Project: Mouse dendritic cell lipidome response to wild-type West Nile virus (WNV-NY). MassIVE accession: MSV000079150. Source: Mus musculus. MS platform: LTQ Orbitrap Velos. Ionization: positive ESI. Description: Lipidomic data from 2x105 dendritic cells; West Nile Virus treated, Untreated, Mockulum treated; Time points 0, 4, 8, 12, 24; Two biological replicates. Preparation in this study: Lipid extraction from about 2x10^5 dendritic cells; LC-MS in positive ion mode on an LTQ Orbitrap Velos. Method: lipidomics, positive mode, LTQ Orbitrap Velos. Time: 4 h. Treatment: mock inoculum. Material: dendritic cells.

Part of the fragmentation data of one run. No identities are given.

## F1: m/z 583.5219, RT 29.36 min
566.2263;26  565.3837;39  528.2040;106  527.2092;1000  526.2235;211  471.1551;12  470.1612;15  439.4613;14  433.1473;14  377.1694;11  219.1553;27

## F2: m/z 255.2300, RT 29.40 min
214.2659;72  209.1811;59  186.2291;130  172.1981;118  163.0685;52  158.1975;147  130.0273;225  116.1135;458  110.9819;54  100.1119;77  97.1260;134  88.0935;1000  81.0989;59  71.0812;71

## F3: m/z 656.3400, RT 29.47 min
647.5939;19  640.2949;28  639.3543;1000  638.4383;102  637.5528;35  621.6061;23  611.4075;257  601.4761;13  600.3071;53  593.6364;15  543.0411;16  541.5120;17  296.3006;29  278.3410;23

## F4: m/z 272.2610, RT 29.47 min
230.1416;365  216.1475;249  159.1586;1000  158.1552;401  116.9689;488  106.9370;164  101.8791;163  98.9763;403  97.9096;181

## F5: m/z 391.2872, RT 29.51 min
374.3857;56  373.3407;255  329.2269;72  285.2770;278  279.1324;446  251.1381;63  195.0208;1000  177.0990;208  166.9772;91  151.1234;64  148.9775;285  132.9915;224  113.0593;101  89.0495;162

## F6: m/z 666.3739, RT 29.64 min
621.3149;1000  565.2518;161  509.1891;401  453.1261;69  433.1574;47  335.1795;112  279.1165;92  271.2076;67  223.0533;32  215.1447;31  213.1651;14

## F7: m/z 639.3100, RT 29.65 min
639.3173;426  583.2532;1000  582.2502;249  581.2537;21  527.1903;169  526.1876;72  433.1575;158  395.0953;32  394.0925;28  393.0933;17  387.1964;94  377.0942;36  369.1836;29  331.1329;69

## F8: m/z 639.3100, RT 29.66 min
584.0932;36  583.2365;1000  582.2885;377  581.3024;36  527.2020;31  526.2178;18  433.1577;109  387.1888;28

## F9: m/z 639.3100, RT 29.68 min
622.4631;12  583.8802;35  583.2780;1000  582.3295;407  581.2860;40  527.2215;38  526.2076;17  433.1943;117  387.2017;33

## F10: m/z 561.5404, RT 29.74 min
544.6571;284  544.0314;89  527.6191;56  526.4585;39  504.2843;54  477.5255;31  431.3922;32  376.3760;31  282.9577;42  282.2071;655  281.0700;51  280.1916;1000  263.3241;105  245.2729;29

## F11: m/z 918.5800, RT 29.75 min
901.6218;23  900.6230;23  887.0387;37  873.6035;17  639.4233;139  638.3972;119  637.3643;1000  581.4123;23

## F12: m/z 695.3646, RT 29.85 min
687.2368;163  686.4758;1000  683.7377;337  678.2603;509  677.2230;140  610.4077;129  531.7619;125  503.2355;238  358.2898;180  329.2267;136  299.6718;128  291.1709;117  233.0657;193  175.1602;163

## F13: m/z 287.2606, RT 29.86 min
269.1939;14  245.2684;24  224.9674;60  222.9705;29  203.1486;11  177.0690;1000  162.9749;47  160.9782;75  125.0009;64  111.0217;15  98.9851;28  97.0058;29

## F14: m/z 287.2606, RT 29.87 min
270.2586;135  269.2087;1000  259.2068;157  255.2670;82  245.1655;187  244.2973;84  241.2146;92  224.9663;103  217.1009;81  215.2603;76  189.2056;126  187.0781;94  177.1036;817  163.1057;90

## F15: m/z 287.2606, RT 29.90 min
270.2561;64  269.1797;1000  259.2098;86  255.2055;133  245.2784;223  231.1065;112  229.1498;83  227.1353;70  224.9926;117  215.1701;122  203.1834;106  177.1025;489  175.1202;81  125.1636;53

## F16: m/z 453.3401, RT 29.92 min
436.2930;41  435.2915;479  409.3312;66  408.3157;26  407.3170;1000  398.0383;45  397.0424;258  389.3072;30  381.4318;25  279.0651;31  233.1329;312  222.9744;72  215.1608;28  193.1642;42

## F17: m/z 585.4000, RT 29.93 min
529.1917;16  525.1689;13  372.2365;12  321.3587;11  311.2958;23  221.1826;412  220.1795;1000  219.1761;842  195.1777;11  177.1131;24  164.1162;18  163.1129;29  134.0904;19  133.0869;75

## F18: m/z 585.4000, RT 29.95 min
568.3483;233  566.9258;15  529.2568;18  512.2665;32  511.2756;20  456.3484;22  455.4121;16  221.1347;460  220.1424;1000  219.1498;857  204.0670;15  203.1146;15

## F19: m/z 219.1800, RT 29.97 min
203.1229;621  201.1350;436  191.1681;245  177.0957;312  163.1316;549  149.0741;674  145.1928;65  140.9256;561  137.1583;110  135.0686;549  123.1261;181  121.0912;1000  119.1051;75  109.1393;106

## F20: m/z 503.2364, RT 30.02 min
486.3731;29  485.4457;27  447.1455;238  433.9825;21  433.1559;1000  431.4535;14  378.0879;13  377.0579;954  210.1227;11

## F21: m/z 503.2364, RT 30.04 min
486.3946;21  485.4100;36  447.1955;260  433.9997;16  433.1445;1000  431.8690;19  377.1131;927  210.1377;10

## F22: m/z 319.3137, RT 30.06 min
302.3492;109  301.1721;843  273.2719;66  263.0733;1000  261.2063;102  249.1334;153  209.1172;103  205.1776;150  191.2306;171  177.1858;103  151.0900;156  149.0619;91  133.0401;90  109.1312;67

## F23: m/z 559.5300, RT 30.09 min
559.5260;613  542.4971;1000  525.4733;260  524.4871;387  515.7277;56  463.1918;54  449.2742;65  430.4087;197  416.3904;369  402.3754;102  317.0933;56  280.2607;55  157.0432;57  97.1023;61

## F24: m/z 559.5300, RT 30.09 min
542.5370;1000  541.5706;47  525.5800;82  524.5736;331  507.4198;46  504.1198;22  503.3732;26  432.6985;42  416.4129;79  402.4719;76  388.4171;21  281.1802;16  280.2782;353  263.2489;45

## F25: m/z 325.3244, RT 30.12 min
307.2127;1000  293.2827;130  289.3511;649  280.2962;868  261.2680;96  253.2933;945  235.1404;762  217.1824;426  205.2419;123  193.2162;211  179.2109;167  165.0695;204  149.1324;94  137.1808;146

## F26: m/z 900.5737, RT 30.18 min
883.6285;282  874.1365;162  865.6343;195  864.4619;146  844.6122;574  682.4607;1000  621.2999;857  605.5270;191  604.2618;158  576.5258;130  476.3175;158  335.2468;206  333.1016;226  241.2076;197

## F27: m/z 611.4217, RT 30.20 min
555.3043;40  499.2438;1000  443.1806;294  387.1184;35  356.0738;92  355.0720;53  300.0627;26  299.0623;37  286.0122;48  285.0115;69  282.0554;21  239.0980;22  221.0863;39  149.0467;38

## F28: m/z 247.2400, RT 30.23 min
219.1786;110  205.1110;208  191.1621;406  179.1594;54  177.1698;539  165.1403;271  163.1357;738  151.1333;254  149.1145;1000  137.1675;202  135.1157;922  123.1441;152  121.0857;401  109.0753;195

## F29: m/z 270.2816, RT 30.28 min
252.1869;87  251.3008;12  235.2979;30  234.1907;36  216.1543;246  215.1593;524  214.2013;21  198.1723;53  197.2452;79  196.1576;15  195.1946;35  177.2010;27  158.1223;1000  71.0914;82

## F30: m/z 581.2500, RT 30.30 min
581.2481;1000  525.1846;928  469.1218;265  413.0590;16  393.0897;732  337.0263;538  295.1121;46  283.1122;18  239.0488;106  227.0487;13  189.1653;28  161.1341;13  147.1181;120  133.1025;15

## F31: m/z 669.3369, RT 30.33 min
640.2859;28  639.3281;1000  624.4348;12  613.2946;218  583.2688;130  433.1451;92  387.2234;22  369.1640;18

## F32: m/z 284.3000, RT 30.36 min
284.3035;464  267.2631;1000  266.2427;456  249.2402;503  248.2442;280  247.2870;70  228.1977;35  200.2495;34  199.2277;31  186.1768;24  185.1977;35  164.2057;37  152.1678;28  139.1631;24

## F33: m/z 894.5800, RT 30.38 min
877.8229;48  858.6172;14  754.4161;11  641.0438;14  640.1686;13  639.3585;1000  638.3503;854  637.3878;254  583.3187;21  582.3984;26  581.3481;15  409.2922;12

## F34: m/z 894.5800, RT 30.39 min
877.9143;12  877.1222;20  876.4755;19  709.5719;11  707.4908;11  640.1743;22  639.3389;1000  638.3668;995  637.3312;276  583.2487;29  582.2823;14  257.2725;19  256.3065;20

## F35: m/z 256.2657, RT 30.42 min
186.1543;96  167.1131;108  158.0527;88  153.1009;53  144.1503;72  135.0120;63  130.1488;52  121.1358;51  114.0629;78  110.1153;91  102.0809;495  88.0976;1000

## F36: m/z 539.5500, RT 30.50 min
429.1173;34  314.1780;38  302.9502;33  292.3483;33  284.2970;834  283.2857;64  282.7032;38  273.1482;32  258.2719;90  257.2693;168  256.2655;1000  165.0085;39  107.9774;36  95.0865;40

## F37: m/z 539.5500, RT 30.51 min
522.3526;17  521.5593;35  467.4683;27  410.7505;18  285.0363;22  284.2883;1000  283.3178;345  282.3354;167  270.2769;19  258.2662;72  257.2576;159  256.2773;688

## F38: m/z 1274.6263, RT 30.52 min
1230.0006;12  639.3885;31  638.4036;1000  637.3464;768  583.2490;11  582.3650;344  581.3408;339  580.5714;58  526.2334;118  525.2910;55  470.1860;18  469.2999;44

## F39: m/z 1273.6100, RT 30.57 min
898.6824;13  637.3314;1000  581.2750;386  525.3021;114  469.2004;22  413.1870;12

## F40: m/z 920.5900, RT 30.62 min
903.7117;43  902.6250;55  793.0083;54  792.3374;78  703.1722;26  665.5729;35  640.3214;65  639.3393;1000  638.3638;636  637.3153;343  605.3436;30  581.3606;50  442.4474;25  369.3218;30

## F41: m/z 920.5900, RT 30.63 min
911.6926;56  903.5289;86  902.5271;90  793.5570;69  792.6300;169  665.1104;51  649.3727;39  639.3090;919  638.3038;1000  637.4668;442  583.3226;83  582.4056;38  581.4313;38  504.2280;48

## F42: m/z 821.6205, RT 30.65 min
804.8372;341  803.5947;404  802.0679;230  766.4435;350  765.3654;265  694.2565;219  693.4761;300  566.5145;820  565.5116;596  564.8810;240  550.5901;1000  549.7397;611  548.4327;306  256.2452;444

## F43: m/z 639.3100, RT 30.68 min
639.3157;198  583.2532;1000  582.2512;189  527.1902;220  526.1872;102  471.1277;22  433.1573;251  395.0953;72  394.0923;68  393.0883;36  387.1959;162  377.0937;77  369.1862;68  331.1328;188

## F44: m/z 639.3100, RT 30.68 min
584.0573;47  583.2488;1000  582.3572;707  581.3488;78  527.2397;33  526.2375;27  433.1467;161  387.1912;48  331.2169;16

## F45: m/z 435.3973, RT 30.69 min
419.0409;32  418.3629;680  417.4365;62  400.3911;28  379.1534;11  282.2502;11  171.1342;1000  154.1081;430  109.1234;17

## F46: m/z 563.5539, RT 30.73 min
535.7472;27  508.1556;256  507.1523;1000  499.7000;26  452.0934;89  451.0894;470  431.1194;38  420.0829;23  335.7834;24  323.8943;27  308.2236;24  295.2293;29  294.7295;35  142.9969;24

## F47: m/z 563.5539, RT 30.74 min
546.5754;94  545.5024;110  509.7655;22  508.1863;202  507.1832;542  503.4758;20  491.4032;41  451.1293;20  436.4134;175  423.5216;94  422.6798;34  309.2819;74  282.2784;1000  247.3028;43

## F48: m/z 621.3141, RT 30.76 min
621.3199;636  566.3885;19  565.2684;1000  509.2161;358  453.0896;52  434.1774;19  433.1673;220  377.1031;33  353.1843;35  335.1588;154  279.0911;53  271.1764;127  241.1725;66  215.1487;40

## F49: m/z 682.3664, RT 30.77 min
637.3100;505  581.2473;1000  525.1848;154  458.1874;18  393.0876;39  337.0254;12  312.1726;12  264.2715;15  206.0593;12

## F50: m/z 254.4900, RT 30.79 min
237.2282;1000  218.2336;738  123.9996;765  104.8515;898

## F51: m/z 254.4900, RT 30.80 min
237.1978;1000  219.1470;621  212.1798;29  184.2087;64  156.0880;48  149.0781;39  142.1484;73  139.1744;63  137.1324;43  135.0923;40  123.1529;73  114.0843;26  112.9366;35  109.0757;90

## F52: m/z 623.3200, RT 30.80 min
623.3221;1000  435.1633;364  434.1606;720  433.1577;392  379.0995;43  378.0975;106  377.0948;90  354.1935;58  321.0312;56  296.1146;46  246.0027;46  244.9993;220  148.1215;128  147.1180;242

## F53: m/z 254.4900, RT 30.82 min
238.1616;168  237.2082;1000  236.1191;75  219.2197;835  198.1915;46  171.0351;19  142.0848;45  127.1069;21  124.9597;29  113.9690;54  109.1043;68  107.1290;58  81.0907;99

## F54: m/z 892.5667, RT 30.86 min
753.8495;18  700.8622;17  637.3106;401  581.2476;1000  531.5351;17  525.1837;161  393.0929;50  275.8785;17  261.9724;17  256.2661;131  251.2738;18  215.7917;18  208.0207;18  193.0090;17

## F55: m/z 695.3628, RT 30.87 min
686.6747;470  678.4825;569  677.5440;1000  671.4301;337  667.3257;307  659.7092;531  639.3719;876  637.5676;287  580.2788;437  547.3971;270  487.5185;279  411.3866;280  311.3849;537  212.7773;426

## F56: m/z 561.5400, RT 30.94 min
555.4434;84  552.8970;93  544.5939;909  543.4304;362  526.5762;489  506.2827;92  505.2441;233  435.2184;96  433.8533;65  422.6824;89  421.0135;109  282.2928;758  280.3331;1000  263.1598;122

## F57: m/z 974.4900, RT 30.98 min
968.2821;348  930.5342;115  897.6410;156  874.8760;137  826.6992;128  825.5441;455  786.8485;149  762.5261;338  658.0106;127  656.6110;1000  637.3689;447  581.1425;472  525.3138;187  271.2644;147

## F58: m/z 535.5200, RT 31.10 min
525.1609;159  511.5342;44  451.9637;44  292.8369;40  280.2656;1000  275.3317;45  263.2389;61  256.2657;924  214.9664;39  149.9558;48

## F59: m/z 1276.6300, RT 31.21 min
640.3544;381  639.3566;1000  638.3789;894  637.4554;443  584.3483;115  583.3407;401  582.3279;624  581.3243;208  528.2770;37  527.3743;67  526.3271;231  525.2368;84  469.2354;54  395.2073;25

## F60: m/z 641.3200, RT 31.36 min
641.3212;181  585.2581;1000  584.2552;375  583.2545;33  529.1950;274  528.1926;170  527.1893;61  525.1616;25  397.0994;53  396.0978;99  395.0940;87  394.0935;35  340.0328;35  339.0309;41
